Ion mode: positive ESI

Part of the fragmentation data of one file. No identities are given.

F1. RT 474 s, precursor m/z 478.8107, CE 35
strong (>30%): 469.8053 470.3061
medium (5-30%): 393.2658 448.2841 448.7855 470.8077
weak (<5%): 171.1127 342.2022 384.7525 393.7673 460.8004

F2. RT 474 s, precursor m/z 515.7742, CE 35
strong (>30%): 229.1182 457.2274 457.2555 471.2501 471.7516 485.2714
medium (5-30%): 183.1127 189.1232 201.1232 358.1605 421.7161 422.2166 429.2341 439.2185 457.7557 458.2283 462.2449 462.7429 472.2519 486.2747 506.7688 507.2645

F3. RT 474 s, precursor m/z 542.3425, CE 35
strong (>30%): 342.2021 448.2842 533.3371 533.8323 534.3321
medium (5-30%): 171.1127 172.0968 359.2287 384.2609 384.7525 385.2448 402.2709 448.7857 469.3133 469.8060 470.3065 478.3186 478.8202 512.3076 513.3111 524.8273 529.3346

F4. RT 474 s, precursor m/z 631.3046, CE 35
strong (>30%): 417.2089 516.2771 531.2396 586.7802 587.2818 618.2723
medium (5-30%): 200.1029 218.1134 256.1291 328.1614 329.1451 346.1719 402.1981 418.2121 427.2299 513.2300 517.2806 522.7511 532.2431 600.2620 612.6063 622.2988

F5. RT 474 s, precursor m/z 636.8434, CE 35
strong (>30%): 204.1343 242.1863 317.2183 357.2132 446.2607 575.3030 627.8377 628.3311 628.8312
medium (5-30%): 197.1648 259.0925 318.2218 428.2500 457.2044 468.2448 478.7374 576.3063 582.2887 599.3174 608.3327 619.3247 619.8216

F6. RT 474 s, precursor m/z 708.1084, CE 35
strong (>30%): 585.3112 585.8125 682.0981
medium (5-30%): 471.2367 471.7328 480.2423 480.7440 562.8010 571.3138 571.8160 576.3054 576.7998 577.2992 586.3142 619.3032 677.3456 677.5945 677.8448 678.0950 681.8469 682.3492 682.5997

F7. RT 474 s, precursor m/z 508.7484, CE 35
strong (>30%): 235.0925 499.7430
medium (5-30%): 217.0820 236.0962 348.1765 368.1565 384.6980 417.2112 417.7126 421.2243 426.2165 426.7179 435.2217 435.7232 449.2242 481.2406 481.7325 482.2361 490.7377 491.2392 500.2445
weak (<5%): 491.7403

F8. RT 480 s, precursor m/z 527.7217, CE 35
strong (>30%): 463.2003 505.7083 506.2102 518.7161
medium (5-30%): 412.6764 413.1781 441.1870 441.6891 454.1948 454.6964 463.7015 487.6979 496.7033 497.2078 506.7119 509.7111 518.0968 519.2177 519.7179
weak (<5%): 432.1813 464.2029 501.2005

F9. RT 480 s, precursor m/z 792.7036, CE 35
strong (>30%): 501.2295 629.3245 721.3234 730.3290 730.8303 771.8476 772.3484 780.3628 780.6966 780.8524 781.0304 781.3588
medium (5-30%): 630.3277 685.8048 687.3155 694.8099 695.3115 712.8167 721.8238 774.3593 774.6929 775.0267

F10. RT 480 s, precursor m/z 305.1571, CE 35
strong (>30%): 184.0965 276.8965 281.8752 282.9713 287.1267 287.2364
medium (5-30%): 175.0335 176.0652 182.1171 215.0159 221.1529 236.9065 247.0120 261.1104 261.1302 263.8653 264.9610 265.0233 269.2259 281.8967 286.1299 305.1567

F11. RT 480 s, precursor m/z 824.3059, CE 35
strong (>30%): 473.1622 585.1781 602.2048 659.2263 806.2948 807.2802
medium (5-30%): 327.0930 373.1350 456.1350 557.1834 567.1672 584.1941 595.2360 603.2075 624.1890 625.1734 641.2160 642.1997 723.2589 772.2429 789.2686 790.2577

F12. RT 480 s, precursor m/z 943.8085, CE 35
strong (>30%): 830.9031 831.4043 908.7932 909.1273 909.4613 909.7952
medium (5-30%): 585.3086 585.8108 619.3026 831.9053 845.4333 846.7715 847.1055 847.4399 901.1073 901.4434 901.7771 903.1226 903.4545 912.9873 913.4892 932.1330

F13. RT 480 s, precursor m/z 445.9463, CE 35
strong (>30%): 185.0553 231.0609 346.0880 426.6852 435.5341 435.8681 437.1883
medium (5-30%): 203.0659 328.0772 350.1568 398.8576 413.1661 426.4391 426.9355 427.1866 429.8620 432.4381 432.6865 432.9362 436.2022 436.9410 437.4383

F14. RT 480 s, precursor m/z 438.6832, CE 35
strong (>30%): 311.1709 320.0728 340.0990 378.1730 379.1807 380.1433 415.6801 416.1814 422.2031 429.6774
medium (5-30%): 153.9984 223.0200 316.1322 321.0759 353.1815 355.1702 371.1379 378.6746 379.6823 416.6807 423.2065 430.1782

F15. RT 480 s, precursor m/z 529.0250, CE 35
strong (>30%): 520.0196 520.2681 520.5181 520.7678
medium (5-30%): 199.0710 274.1032 429.7011 438.7062 453.2821 455.9172 498.9310 499.2659 502.7642 503.0143 503.2650 515.7636 516.0136 516.2638 519.5967 520.0911 520.5970 521.0186

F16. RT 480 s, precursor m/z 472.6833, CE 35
strong (>30%): 435.1669 435.6681
medium (5-30%): 187.0710 382.1719 421.1694 426.1617 426.6538 427.1551 436.1693 448.1671 454.6722 455.1646 455.6642 463.6776 464.1713
weak (<5%): 205.0815 268.1288 421.6707 427.6563 446.1591

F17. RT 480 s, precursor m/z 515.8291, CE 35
strong (>30%): 506.8242 507.3245
medium (5-30%): 215.1391 306.2024 385.2444 430.2842 476.3072 485.3027 485.8042 507.8255
weak (<5%): 171.1128 342.2022 400.2499 421.2788 421.7713 430.7857 497.8187

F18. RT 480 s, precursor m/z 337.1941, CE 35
strong (>30%): 233.1445 311.1712
medium (5-30%): 224.1393 240.1342 250.1473 251.1513 259.1526 260.1969 297.1738 297.6753 302.1660 311.6727 325.8490
weak (<5%): 129.0659 129.1023 234.1475 247.1420 288.1686 289.1617 312.1741 315.6947 326.1832

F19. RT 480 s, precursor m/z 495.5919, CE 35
strong (>30%): 223.1552 251.1502 286.6848 304.1766 351.2061 424.1388 478.3288 484.6619 485.1633
medium (5-30%): 178.1339 184.0733 252.1539 287.1862 322.1872 342.2005 350.1383 351.7074 425.1418 477.2005 478.1859 483.2647 485.6648

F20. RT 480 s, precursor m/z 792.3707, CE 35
strong (>30%): 501.2294 629.3245 721.3235 721.8238 730.3289 730.8302 771.8474 772.3488 780.3628 780.6966 780.8525 781.0304 781.3592
medium (5-30%): 502.2326 630.3278 685.8048 687.3156 694.8100 695.3112 774.3591 774.6930 775.0269

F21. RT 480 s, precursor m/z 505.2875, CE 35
strong (>30%): 251.1502 448.7451 449.2464 487.7687
medium (5-30%): 178.1339 223.1553 234.1236 240.1342 252.1539 260.1968 380.1927 389.2393 430.7345 439.7397 440.2407 449.7475 488.2702 488.7714 493.2767 496.2817 496.7813
weak (<5%): 487.2763

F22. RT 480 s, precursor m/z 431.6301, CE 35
strong (>30%): 358.0954
medium (5-30%): 349.0899 423.1163
weak (<5%): 317.0944 359.0976 380.1020

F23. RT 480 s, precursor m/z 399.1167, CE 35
strong (>30%): 240.1341 335.0973 376.1141 390.1111
medium (5-30%): 268.1289 272.0823 295.9598 299.1610 323.9548 326.0804 334.0845 358.1325 363.1242 376.1427 380.9761 381.1054 381.3154 391.1056
weak (<5%): 241.1375 271.0747 272.1571 315.0899

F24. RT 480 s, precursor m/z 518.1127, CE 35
strong (>30%): 509.1075 509.6086 510.1073
medium (5-30%): 463.1001 467.0836 476.0901 481.1003 487.1106 489.1070 496.1149 500.1025 500.6039 501.0999 508.6143 510.6026
weak (<5%): 417.0796 467.1098 474.1112 480.1000 488.1072 497.1134 501.5982

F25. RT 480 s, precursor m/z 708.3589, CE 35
strong (>30%): 585.3105 585.8120 682.0974
medium (5-30%): 471.7305 480.2417 562.7993 571.3137 571.8152 576.3039 576.7982 577.3000 586.3132 619.3042 624.3171 677.3456 677.5944 677.8433 678.0931 681.8472 682.3488 682.5993 682.8491

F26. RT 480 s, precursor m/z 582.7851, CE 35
strong (>30%): 501.7582 555.7686 564.7739 565.2755 573.7792
medium (5-30%): 243.1336 319.1244 448.1667 497.1986 502.2599 522.7637 534.7641 537.0849 537.5880 540.7635 541.2645 549.7683 556.2705 556.7717 565.7773 566.2200 574.2823

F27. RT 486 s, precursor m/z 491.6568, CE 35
strong (>30%): 440.1429 454.1405 463.1454 482.6512 483.1455
medium (5-30%): 325.0977 358.0954 376.1233 390.1204 445.1351 455.1410 474.1385
weak (<5%): 240.1340 337.1502 399.1257 431.1377 441.1447 446.1290 464.1473 474.4665 484.1455

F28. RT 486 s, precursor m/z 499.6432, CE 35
strong (>30%): 448.1294 462.1265 491.1333
medium (5-30%): 187.0709 241.0816 333.0841 382.1721 398.1063 441.1331 449.1302 453.1209 454.1167 455.1493 463.1274 477.1438 482.1248 490.1351
weak (<5%): 259.0922 316.1137 461.1289 468.1382 492.1302

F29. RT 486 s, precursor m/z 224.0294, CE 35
strong (>30%): 180.0395 182.9617 200.9722
medium (5-30%): 114.0661 167.0687 168.0766 177.1021 181.0427 201.0432 201.9722 205.1333 206.0812 206.1173 206.9977 207.1126 210.0747
weak (<5%): 100.1120 178.0860 179.1179 205.1222 205.1584 206.0184

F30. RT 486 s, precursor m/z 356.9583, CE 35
strong (>30%): 185.0556 201.1232 203.0661 231.0611 299.1442 326.9022 327.1529 331.4049 331.6554 341.7494 346.1514 346.3515 349.9511 350.1518
medium (5-30%): 311.2942 327.4033 331.9060 333.8523 337.9484 341.9498 349.7544 350.3521

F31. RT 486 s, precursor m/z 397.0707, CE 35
strong (>30%): 236.0228 327.1014 353.0806
medium (5-30%): 192.0329 210.0436 218.0122 254.0334 309.0907 328.1047 340.0490 345.1120 354.0839 358.0596 371.0913 397.0705
weak (<5%): 237.0263 278.0334 338.0545 379.0600

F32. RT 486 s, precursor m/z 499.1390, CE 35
strong (>30%): 441.1330 448.1299 462.1260 477.1437
medium (5-30%): 187.0704 333.0837 382.1716 398.1064 432.1271 439.1260 449.1307 453.1205 455.1488 455.6501 461.1288 463.1270 468.1385 469.1353 478.1462 482.1243 490.1342 491.1321

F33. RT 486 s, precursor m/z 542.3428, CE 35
strong (>30%): 448.2840 448.7854 456.7973 533.3369 533.8311
medium (5-30%): 172.0968 439.2785 439.7747 449.2867 457.2988 534.3312
weak (<5%): 342.2018 354.2253 362.7392 440.2738 447.7921 457.8015 478.3188 512.3078 524.8274 525.3253 534.8318

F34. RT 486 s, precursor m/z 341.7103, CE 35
strong (>30%): 269.1731 332.7048
medium (5-30%): 154.0862 171.1127 172.0968 184.1206 189.1233 324.1913 333.2062
weak (<5%): 153.1022 214.1549 283.2630 299.1600 333.7077

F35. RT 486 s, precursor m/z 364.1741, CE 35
strong (>30%): 276.1575
weak (<5%): 234.9270 277.1603

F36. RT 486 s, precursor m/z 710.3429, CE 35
strong (>30%): 669.3377 678.3429 701.3367 701.8381
medium (5-30%): 240.1341 371.2287 440.2500 458.2605 643.8229 645.8214 652.8284 669.8389 670.3404 678.8443 679.3458 692.3315 692.8320 702.3388
weak (<5%): 335.2076 353.2183 437.1806 566.2230

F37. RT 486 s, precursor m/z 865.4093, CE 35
strong (>30%): 299.1715 384.2602 412.2545 783.5582 844.7262 845.0616 845.3947
medium (5-30%): 292.2565 321.9414 531.9127 570.8807 606.6044 738.3621 754.1084 762.8580 783.1607 783.3605 783.3657 819.4139 828.9950 843.1946 855.4056

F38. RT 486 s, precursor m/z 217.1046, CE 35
strong (>30%): 126.0914 194.0109 198.1123 200.1279 210.0437
medium (5-30%): 80.9479 84.0809 98.0965 118.0650 120.0114 155.0702 168.1017 176.0005 176.9717 189.1021 192.0331 193.9892 194.9825 194.9977 198.1483 199.1159 200.0914

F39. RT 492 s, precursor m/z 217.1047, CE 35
strong (>30%): 176.9718
medium (5-30%): 155.0702 161.1325 190.0036 193.8808 194.9409 194.9826 198.1124 198.9022 199.9878 208.0143
weak (<5%): 80.9478 121.1012 133.1011 135.1167 147.1168 158.9613 173.0807 189.0910 199.0967 199.1081 199.1475

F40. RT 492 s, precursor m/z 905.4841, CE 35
strong (>30%): 445.2513 887.4731 888.4584
medium (5-30%): 354.1768 382.1718 428.2247 446.2542 557.2681 610.2940 614.2922 628.3045 632.3018 645.3309 703.3770 713.3616 731.3720 758.4163 863.4620 870.4467 871.4422 889.4602
weak (<5%): 443.2252

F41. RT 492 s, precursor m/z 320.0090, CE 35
strong (>30%): 234.9922 296.9927
medium (5-30%): 278.9819 291.9037 297.9959
weak (<5%): 235.9952 253.0029 276.0186

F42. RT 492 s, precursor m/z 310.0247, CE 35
strong (>30%): 310.0245
medium (5-30%): 282.0449
weak (<5%): 188.0028 205.9895 224.9637 242.9742 248.0242 253.0180 265.9903 266.0347 266.0699 269.9615 271.0286 281.8749 286.8726 286.9206 287.8689 292.0141

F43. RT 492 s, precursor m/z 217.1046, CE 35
strong (>30%): 176.0002 176.9717 192.0329 194.0108 198.1122 210.0436
medium (5-30%): 80.9474 118.0648 126.0910 155.0699 174.0214 193.9895 194.9978 200.0916 200.1279 202.0033 208.0141
weak (<5%): 133.1007 173.0801 189.1018 199.1156 199.9875

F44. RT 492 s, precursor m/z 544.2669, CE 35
strong (>30%): 235.0923 535.2611 535.7626
medium (5-30%): 217.0818 236.0959 348.1762 449.2236 452.7294 453.2308 456.7428 461.7347 462.2361 470.7399 471.2413 517.2500 526.2559 526.7571 536.2606
weak (<5%): 418.2185 427.2236 439.1933 527.2588

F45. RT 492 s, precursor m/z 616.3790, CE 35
strong (>30%): 342.2021 433.2655 485.3024 530.8341 531.3360
medium (5-30%): 263.1601 343.2056 400.2495 434.2694 445.7813 485.8040 531.8373 537.3391 607.3743 607.8733
weak (<5%): 264.1635 324.1920 386.2401 446.2829 486.3044 512.3079 522.3236

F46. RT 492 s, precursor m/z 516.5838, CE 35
strong (>30%): 316.1865 389.7262 390.2257 398.7314 437.1809 481.7155 489.2471 489.5810 489.9151 504.5762 504.9093
medium (5-30%): 375.7291 377.1490 380.7208 384.7343 399.2329 482.2178 482.7582 483.2551 491.7632 505.2424 510.5798

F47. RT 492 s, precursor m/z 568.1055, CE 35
strong (>30%): 312.1163 488.1480
medium (5-30%): 313.1195 489.1510
weak (<5%): 269.0742

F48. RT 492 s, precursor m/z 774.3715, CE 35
strong (>30%): 733.8617 734.3618 765.3663 765.8602 766.3602
medium (5-30%): 482.2595 569.2920 645.8208 646.3224 707.8524 708.3519 708.8512 733.3671 734.8615 742.3721 742.8737 752.2869 756.3608 756.8566 757.3560 766.8593
weak (<5%): 699.3425

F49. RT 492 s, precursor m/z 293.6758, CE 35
strong (>30%): 221.1389
medium (5-30%): 270.8387 275.2002 285.1722
weak (<5%): 222.1415 275.8881

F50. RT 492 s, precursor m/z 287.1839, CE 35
strong (>30%): 278.1784
medium (5-30%): 172.0967 184.1205 193.1259 269.1733
weak (<5%): 154.0861 257.1590 270.1807 279.1811

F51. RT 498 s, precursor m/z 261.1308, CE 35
strong (>30%): 237.9082 255.9188
medium (5-30%): 176.1182 242.1502 243.0897 243.1012 243.1354 243.2108
weak (<5%): 106.0651 149.0960 201.1270 217.1047 219.8981 238.9446 242.0837 243.1741 256.8829 256.9559 261.1301

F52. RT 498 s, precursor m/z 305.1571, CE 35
strong (>30%): 168.1018 186.1122 305.1567
medium (5-30%): 261.1311
weak (<5%): 221.1543 287.2368

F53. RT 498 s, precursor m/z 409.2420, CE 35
strong (>30%): 265.1521
medium (5-30%): 266.1555
weak (<5%): 166.1227 209.1645 293.1858 391.3048

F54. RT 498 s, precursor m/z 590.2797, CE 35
strong (>30%): 505.2613 578.2722 578.6061 578.9400
medium (5-30%): 353.1919 404.2135 506.2642 523.7248 565.2431 565.7429 574.2486 574.7494 579.2741
weak (<5%): 421.6794 426.7262 446.2316 450.1903 509.7269 524.2252 532.7299 572.6015 575.2505

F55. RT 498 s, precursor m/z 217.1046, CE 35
strong (>30%): 126.0914 176.9718 194.9737 198.1124 200.1280
medium (5-30%): 80.9479 84.0807 133.1011 155.0702 161.1324 170.1175 170.1539 174.0212 188.0735 189.1024 198.0583 198.1486 199.1158 199.1444 199.9877 200.0916 208.0142

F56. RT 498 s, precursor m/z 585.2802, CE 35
strong (>30%): 508.2391 508.5733 514.2426 514.5766 514.9107 573.2728 573.6030 573.9356 574.2684
medium (5-30%): 333.1663 351.1770 481.2275 502.2355 502.5699 508.9074 544.5902 545.7490 550.5935 550.9278 567.5981 567.9291 568.2625

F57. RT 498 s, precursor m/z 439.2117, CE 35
strong (>30%): 272.1714 359.2034 430.2069 430.4556 430.7056
medium (5-30%): 180.1052 254.1409 288.1502 297.1554 360.2067 387.8474 401.8523 407.8609 408.6943 408.9449 410.8544 416.8584 417.1925 425.9509 426.1981 426.4474 430.9559

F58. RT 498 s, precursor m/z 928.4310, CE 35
strong (>30%): 505.2597 704.3087 705.3809 755.8718 756.3731 820.3940 820.8946 909.4674 910.4753
medium (5-30%): 315.1635 404.2116 447.1698 506.2627 604.3285 686.2978 705.8490 706.3848 811.3882 811.8885 818.3524 852.4460 910.9172

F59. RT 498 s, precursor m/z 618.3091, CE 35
strong (>30%): 565.7874 566.2888 600.3362 609.3033
medium (5-30%): 217.0817 328.1135 345.1400 357.1765 363.1508 444.2081 462.2187 470.2610 487.2504 501.2661 505.2610 531.2402 549.2509 551.7901 556.7823 557.2817 601.3381 609.8032

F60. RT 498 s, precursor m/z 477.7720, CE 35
strong (>30%): 268.1654 331.2085 339.2388 367.2339 419.2317 459.2669
medium (5-30%): 155.0815 217.0381 240.1707 269.1686 302.1356 322.2123 340.2421 365.0543 368.2370 379.1973 400.7343 410.2270 419.7334 449.2606 468.7669 469.2603

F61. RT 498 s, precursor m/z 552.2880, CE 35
strong (>30%): 254.1497 303.1773 416.2612 430.2290 452.2302 479.2533 543.2824 543.7835 545.3036
medium (5-30%): 183.1126 201.1233 299.1348 341.1808 359.1925 394.2084 412.2192 417.2640 428.1771 470.2482 479.7546 495.7457 534.2756

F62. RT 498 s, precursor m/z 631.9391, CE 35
strong (>30%): 611.5931 617.2628 617.5970 617.9312
medium (5-30%): 204.1322 217.0799 474.2101 505.2603 553.9095 554.2443 589.2403 595.2181 602.5860 602.9228 604.3288 611.2595 611.9267 614.2608 618.2649 619.9310 620.2643 620.5969

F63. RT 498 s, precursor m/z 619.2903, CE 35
strong (>30%): 505.2615 576.2454 604.3301 607.6147
medium (5-30%): 217.0813 404.2136 426.7263 446.2317 474.2010 502.7121 506.2644 562.2486 562.7501 567.2408 567.7365 568.2359 575.2672 576.7465 605.3330 607.2832 607.9478 608.2813
